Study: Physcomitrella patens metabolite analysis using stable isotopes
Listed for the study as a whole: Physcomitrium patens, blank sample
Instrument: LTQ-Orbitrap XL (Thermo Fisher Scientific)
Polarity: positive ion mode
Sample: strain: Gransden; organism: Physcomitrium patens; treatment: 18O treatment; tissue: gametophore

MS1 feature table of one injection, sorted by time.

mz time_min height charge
447.095 22.78 1.8e4 -
412.181 22.85 1.9e4 -
171.149 22.89 1.3e5 1
376.223 22.93 6.1e4 1
378.227 22.93 2.6e4 -
430.171 22.93 2.3e4 -
321.217 22.97 2.2e4 -
173.099 22.97 1.7e4 -
438.233 23.01 6.9e4 1
145.122 23.01 4.7e4 -
375.165 23.01 3.7e4 1
415.157 23.01 3.3e4 -
424.218 23.01 3.0e4 -
171.034 23.01 2.7e4 -
357.154 23.01 1.9e4 -
412.206 23.01 1.9e4 -
761.350 23.05 4.3e4 1
765.359 23.05 2.6e4 -
1121.660 23.05 2.0e4 -
182.190 23.09 5.0e4 -
1397.325 23.09 3.3e4 2
1397.074 23.09 2.4e4 2
541.264 23.09 2.2e4 -
102.091 23.12 1.3e5 -
1393.076 23.12 1.2e5 2
354.176 23.12 5.2e4 1
1392.826 23.12 4.7e4 -
1125.846 23.12 2.7e4 1
1126.246 23.12 2.5e4 1
1125.444 23.12 2.4e4 1
1392.575 23.12 2.3e4 -
938.039 23.12 1.9e4 3
231.050 23.12 1.8e4 -
938.206 23.12 1.6e4 3
473.202 23.12 1.5e4 -
395.191 23.16 1.1e5 1
397.195 23.16 6.6e4 1
377.181 23.16 4.5e4 1
1111.861 23.16 4.0e4 1
249.061 23.16 3.5e4 -
1255.122 23.16 3.3e4 -
1125.645 23.16 3.1e4 1
1122.855 23.16 1.4e4 1
158.961 23.19 1.2e5 -
1454.655 23.19 6.7e4 2
1454.822 23.19 6.7e4 2
1104.255 23.19 6.1e4 1
1104.054 23.19 5.7e4 1
1454.488 23.19 5.3e4 2
1103.854 23.19 4.9e4 1
1104.455 23.19 4.0e4 1
1103.654 23.19 3.8e4 1
1111.660 23.19 3.6e4 1
1111.461 23.19 2.9e4 1
1111.261 23.19 2.9e4 1
1112.061 23.19 2.4e4 -
1254.980 23.19 1.9e4 -
356.180 23.19 1.7e4 -
1254.837 23.19 1.7e4 1
1254.550 23.19 1.7e4 1
1255.409 23.19 1.4e4 -
1101.056 23.23 1.1e5 1
1100.856 23.23 1.0e5 1
1100.655 23.23 9.2e4 1
1101.256 23.23 8.8e4 1
492.317 23.23 8.4e4 1
1101.456 23.23 8.3e4 1
1100.455 23.23 7.2e4 -
1100.255 23.23 3.9e4 -
1111.060 23.23 2.1e4 -
1254.694 23.23 1.9e4 1
1457.325 23.23 1.6e4 2
112.018 23.27 2.9e4 -
576.301 23.27 1.8e4 1
199.988 23.32 1.0e5 -
227.983 23.32 9.9e4 -
111.020 23.32 9.5e4 -
184.961 23.32 1.7e4 -
430.244 23.36 1.2e5 1
457.207 23.36 6.5e4 1
492.244 23.36 2.5e4 1
318.139 23.36 2.5e4 2
374.207 23.36 2.1e4 -
286.274 23.36 1.8e4 -
434.196 23.40 4.6e4 -
651.266 23.40 4.2e4 1
325.103 23.40 2.3e4 -
655.275 23.40 1.8e4 -
405.176 23.45 5.1e4 1
107.070 23.45 1.6e4 -
440.213 23.49 7.0e4 1
231.050 23.49 6.9e4 -
319.139 23.49 5.5e4 1
321.143 23.49 2.9e4 -
301.128 23.49 2.6e4 -
127.039 23.49 2.0e4 -
303.132 23.49 1.6e4 -
323.206 23.53 2.9e4 -
172.133 23.57 1.1e5 1
475.217 23.57 1.7e4 -
225.149 23.61 7.9e4 1
455.191 23.61 3.2e4 -
494.237 23.61 2.6e4 1
179.143 23.61 2.4e4 -
437.181 23.61 2.1e4 -
477.210 23.61 1.8e4 -
217.191 23.65 4.1e4 -
112.018 23.65 2.9e4 -
195.088 23.69 9.0e4 -
426.233 23.69 3.5e4 1
409.207 23.69 2.8e4 1
391.196 23.69 2.1e4 1
411.211 23.69 2.0e4 -
393.200 23.69 1.8e4 -
428.237 23.69 1.7e4 -
374.145 23.73 3.0e4 -
436.171 23.73 1.9e4 -
778.219 23.77 4.8e4 1
452.213 23.77 2.7e4 1
432.678 23.77 1.8e4 -
251.185 23.81 3.8e4 1
1117.460 23.85 1.4e4 -
171.149 23.89 1.4e5 -
1118.662 23.89 1.2e5 1
1118.462 23.89 1.2e5 1
1118.863 23.89 9.0e4 1
1117.861 23.89 7.6e4 -
1117.661 23.89 4.1e4 -
654.302 23.89 3.8e4 1
652.298 23.89 2.8e4 1
658.311 23.89 2.1e4 1
1104.255 23.89 1.9e4 1
395.191 23.89 1.7e4 -
1118.262 23.93 1.3e5 1
1118.061 23.93 1.1e5 1
377.174 23.97 9.4e4 1
600.343 23.97 1.9e4 -
102.091 24.01 1.2e5 -
335.113 24.01 2.8e4 -
366.176 24.01 1.7e4 -
1114.462 24.13 8.8e4 -
382.171 24.13 1.4e4 -
653.270 24.13 1.4e4 1
149.045 24.17 8.5e4 -
1114.261 24.17 2.9e4 -
1100.655 24.17 1.4e4 1
454.196 24.31 1.0e5 1
458.204 24.31 6.9e4 1
651.266 24.31 1.7e4 1
199.180 24.35 3.4e4 -
649.250 24.35 1.7e4 -
171.149 24.39 1.3e5 -
736.209 24.43 3.1e4 -
304.175 24.43 2.6e4 1
461.238 24.47 8.3e4 1
478.265 24.47 2.0e4 -
110.020 24.64 8.0e4 -
428.228 24.64 2.3e4 -
102.091 24.68 1.3e5 -
320.143 24.68 6.3e4 2
319.141 24.68 6.1e4 2
318.139 24.68 4.5e4 2
321.146 24.68 3.6e4 2
579.104 24.72 2.1e4 1
476.249 24.72 1.7e4 -
658.310 24.72 1.4e4 1
309.108 24.76 4.0e4 1
652.298 24.76 2.1e4 1
311.112 24.76 1.7e4 -
654.302 24.80 3.4e4 1
422.670 24.80 1.4e4 -
367.139 24.91 1.4e4 -
269.226 24.95 1.9e4 -
102.034 24.99 5.2e4 -
360.228 24.99 3.4e4 1
149.045 25.03 9.9e4 -
130.008 25.03 2.5e4 -
422.670 25.03 2.3e4 2
423.673 25.03 2.3e4 2
424.675 25.03 1.9e4 -
187.115 25.03 1.6e4 -
368.191 25.12 3.6e4 -
418.244 25.16 4.3e4 1
301.249 25.20 1.6e4 -
102.091 25.25 1.4e5 -
557.259 25.29 5.7e4 1
561.268 25.29 2.9e4 1
439.196 25.33 4.2e4 1
436.342 25.33 2.8e4 -
167.013 25.37 2.9e4 -
141.959 25.37 2.8e4 -
287.055 25.42 1.3e5 1
244.264 25.42 7.7e4 1
289.059 25.42 5.9e4 1
246.268 25.42 2.6e4 -
149.045 25.46 1.2e5 1
357.062 25.46 1.9e4 -
306.999 25.50 7.9e4 1
302.020 25.50 5.5e4 1
190.071 25.50 4.5e4 -
386.015 25.50 3.7e4 1
167.055 25.50 2.6e4 -
265.972 25.50 2.2e4 -
335.134 25.54 4.4e4 1
539.249 25.54 2.3e4 1
335.233 25.59 1.5e4 1
171.149 25.67 1.3e5 -
651.266 25.67 1.5e4 1
476.249 25.72 5.7e4 1
520.348 25.72 3.1e4 -
459.223 25.72 2.8e4 1
522.352 25.72 1.9e4 -
441.212 25.72 1.6e4 -
244.263 25.72 1.6e4 -
158.003 25.76 1.4e5 -
418.243 25.89 1.5e4 -
539.249 26.02 6.3e4 1
368.192 26.02 2.5e4 -
556.275 26.02 2.4e4 -
171.149 26.06 1.4e5 -
374.217 26.06 3.1e4 1
180.159 26.11 7.4e4 1
107.070 26.11 4.2e4 -
208.191 26.11 4.1e4 1
474.234 26.11 2.4e4 1
318.191 26.19 2.2e4 1
282.222 26.19 1.9e4 -
481.207 26.28 3.0e4 -
374.244 26.28 2.1e4 -
539.249 26.32 5.4e4 1
651.291 26.32 1.6e4 -
541.264 26.36 3.5e4 1
573.091 26.36 1.5e4 1
557.259 26.41 1.8e4 1
651.266 26.45 3.6e4 1
478.228 26.49 1.5e4 -
356.228 26.53 1.2e5 1
197.117 26.53 5.6e4 1
199.121 26.53 4.9e4 1
177.149 26.53 3.0e4 -
309.227 26.58 1.7e4 1
173.030 26.62 3.0e4 -
623.271 26.62 2.8e4 1
639.280 26.75 1.8e4 -
855.119 26.75 1.7e4 1
859.128 26.75 1.5e4 1
637.275 26.79 2.4e4 -
238.201 26.87 1.1e5 1
151.097 26.87 4.2e4 -
229.141 26.87 2.9e4 -
216.159 26.87 1.9e4 -
133.086 26.87 1.9e4 -
575.096 26.91 1.0e5 1
635.271 26.91 2.8e4 1
207.162 26.91 2.1e4 -
207.156 26.91 1.8e4 -
579.104 26.91 1.5e4 1
589.098 27.03 3.4e4 1
607.108 27.03 2.4e4 1
593.106 27.03 1.4e4 1
575.107 27.16 4.3e4 1
366.191 27.16 2.4e4 1
579.115 27.16 1.7e4 -
573.102 27.20 3.9e4 1
110.020 27.33 9.2e4 -
112.018 27.33 1.4e4 -
132.004 27.37 2.4e4 -
696.311 27.42 1.4e4 -
530.260 27.46 3.4e4 1
158.003 27.50 1.3e5 -
102.092 27.55 1.4e5 -
105.055 27.55 7.9e4 -
251.185 27.55 1.7e4 -
161.117 27.59 4.4e4 -
453.248 27.59 3.1e4 1
575.107 27.63 1.1e5 1
579.116 27.63 4.1e4 1
161.081 27.63 3.7e4 -
855.119 27.63 1.4e4 1
201.131 27.63 1.4e4 -
573.103 27.67 9.2e4 1
696.311 27.67 3.4e4 1
694.307 27.67 2.7e4 1
129.055 27.67 2.4e4 -
112.018 27.76 2.1e4 -
698.326 27.80 3.9e4 1
274.165 27.84 2.4e4 1
278.160 27.84 1.7e4 -
516.280 27.97 1.8e4 -
286.274 28.14 2.4e4 -
112.018 28.14 2.0e4 -
154.990 28.14 1.8e4 -
158.961 28.19 1.4e5 1
550.314 28.19 1.7e4 -
289.071 28.23 4.4e4 1
291.075 28.23 1.7e4 -
499.254 28.23 1.4e4 -
456.208 28.31 5.0e4 1
275.076 28.31 3.8e4 -
442.215 28.31 3.5e4 1
442.246 28.31 3.3e4 1
902.308 28.31 2.9e4 1
105.018 28.31 2.7e4 -
442.254 28.31 2.4e4 -
213.039 28.31 1.9e4 -
290.087 28.31 1.8e4 -
442.193 28.31 1.8e4 -
442.261 28.31 1.7e4 -
552.301 28.31 1.7e4 1
203.057 28.31 1.7e4 -
127.039 28.35 1.3e5 -
305.123 28.35 1.2e5 1
201.039 28.35 1.2e5 1
456.244 28.35 1.1e5 1
406.056 28.35 8.8e4 1
335.134 28.35 8.7e4 1
478.113 28.35 6.8e4 1
299.113 28.35 6.6e4 1
353.144 28.35 5.7e4 1
293.087 28.35 5.2e4 1
463.158 28.35 4.9e4 1
407.191 28.35 4.3e4 1
673.255 28.35 4.3e4 1
232.078 28.35 4.1e4 2
195.102 28.35 3.5e4 -
405.048 28.35 3.4e4 -
143.034 28.35 3.3e4 -
421.079 28.35 3.0e4 1
311.097 28.35 2.7e4 -
444.175 28.35 2.2e4 2
219.050 28.35 2.1e4 -
229.034 28.35 2.1e4 -
145.050 28.35 1.9e4 -
495.165 28.35 1.9e4 -
830.250 28.35 1.8e4 1
195.545 28.35 1.8e4 -
281.102 28.35 1.8e4 -
463.149 28.35 1.7e4 -
484.239 28.35 1.6e4 -
211.043 28.35 1.6e4 -
319.102 28.35 1.4e4 -
806.251 28.38 5.4e4 1
649.287 28.38 4.4e4 1
442.240 28.38 4.1e4 1
442.210 28.38 4.0e4 -
651.291 28.42 6.8e4 1
655.300 28.42 2.8e4 1
112.018 28.46 3.2e4 -
394.207 28.46 1.9e4 -
587.082 28.50 1.6e4 -
223.064 28.54 7.3e4 -
696.311 28.54 1.5e4 1
158.003 28.59 1.2e5 -
113.964 28.59 2.2e4 -
177.149 28.67 9.3e4 -
158.003 28.76 1.3e5 -
272.295 28.76 1.5e4 -
110.020 28.80 9.2e4 -
289.071 28.80 2.5e4 -
589.098 28.84 5.0e4 1
593.106 28.84 3.6e4 1
587.082 28.84 2.1e4 1
597.115 28.84 1.7e4 1
257.103 29.01 1.5e4 -
271.242 29.06 4.2e4 1
556.275 29.06 2.8e4 1
560.284 29.06 1.6e4 -
181.122 29.10 4.3e4 1
171.149 29.18 1.3e5 -
287.055 29.18 1.1e5 1
289.059 29.18 8.5e4 1
291.064 29.18 4.5e4 1
112.018 29.18 1.9e4 -
230.175 29.23 3.8e4 1
158.003 29.31 1.3e5 -
110.020 29.31 9.1e4 -
227.128 29.31 2.3e4 -
102.034 29.35 4.7e4 -
158.003 29.48 1.2e5 -
543.257 29.56 7.7e4 1
186.956 29.61 1.2e5 -
325.249 29.65 3.7e4 1
207.102 29.69 9.3e4 1
189.091 29.69 2.9e4 -
320.058 29.69 1.6e4 -
396.223 29.86 7.6e4 1
361.186 29.86 1.6e4 -
200.164 29.90 1.4e4 -
456.244 29.94 3.7e4 -
539.249 29.98 1.7e4 -
541.253 29.98 1.4e4 -
271.242 30.03 1.3e5 1
334.186 30.03 1.0e5 1
572.343 30.03 5.3e4 1
575.096 30.07 1.0e5 1
207.102 30.07 5.7e4 1
189.091 30.07 5.2e4 1
579.104 30.07 4.4e4 1
225.112 30.07 3.8e4 -
161.096 30.07 2.5e4 -
